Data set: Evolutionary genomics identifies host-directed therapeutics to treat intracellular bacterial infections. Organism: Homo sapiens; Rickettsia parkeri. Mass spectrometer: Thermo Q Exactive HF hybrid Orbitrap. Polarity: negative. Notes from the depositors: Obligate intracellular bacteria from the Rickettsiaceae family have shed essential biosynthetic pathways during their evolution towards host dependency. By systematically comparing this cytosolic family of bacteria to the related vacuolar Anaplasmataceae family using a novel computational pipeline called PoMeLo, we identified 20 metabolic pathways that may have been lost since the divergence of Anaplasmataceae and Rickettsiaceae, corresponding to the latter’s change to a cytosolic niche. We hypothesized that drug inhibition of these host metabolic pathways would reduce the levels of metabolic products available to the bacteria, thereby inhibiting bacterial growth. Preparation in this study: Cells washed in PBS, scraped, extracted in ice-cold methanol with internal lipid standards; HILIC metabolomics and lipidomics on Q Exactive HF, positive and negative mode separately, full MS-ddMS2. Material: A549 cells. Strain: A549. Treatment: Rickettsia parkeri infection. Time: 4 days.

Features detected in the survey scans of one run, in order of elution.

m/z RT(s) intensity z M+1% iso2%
228.979 2 6.5e5 - - -
232.975 2 8.2e5 - - -
231.931 5 3.2e5 - - -
492.109 22 6.5e5 - - -
494.106 22 6.0e5 - - -
220.814 23 7.6e5 - - -
224.826 23 5.0e5 - - -
226.978 24 5.1e5 - - -
222.829 24 4.8e5 - - -
248.960 24 1.3e6 - - -
260.946 24 2.6e5 - - -
685.998 24 1.4e6 - - -
280.952 24 1.4e6 - - -
255.160 24 6.1e5 - - -
294.951 24 5.2e5 - - -
227.092 24 4.7e5 - - -
282.948 24 4.1e5 - - -
287.150 24 1.8e5 - - -
265.148 25 1.7e6 - - -
293.176 25 1.2e6 - - -
236.096 25 5.7e5 - - -
716.010 25 5.3e5 - - -
309.174 25 4.9e5 - - -
297.153 25 4.5e5 - - -
447.134 25 4.4e5 - - -
342.944 25 4.1e5 - - -
239.128 25 3.5e5 - - -
229.144 25 2.3e5 - - -
250.144 25 3.3e5 - - -
227.201 25 3.2e5 - - -
241.217 25 2.7e5 - - -
257.139 25 2.4e5 - - -
416.309 25 2.3e5 - - -
524.004 26 1.7e6 - - -
494.970 26 1.6e6 - - -
754.994 26 1.4e6 - - -
262.976 26 1.2e6 - - -
412.966 26 1.1e6 - - -
470.987 26 9.5e5 - - -
456.972 26 6.2e5 - - -
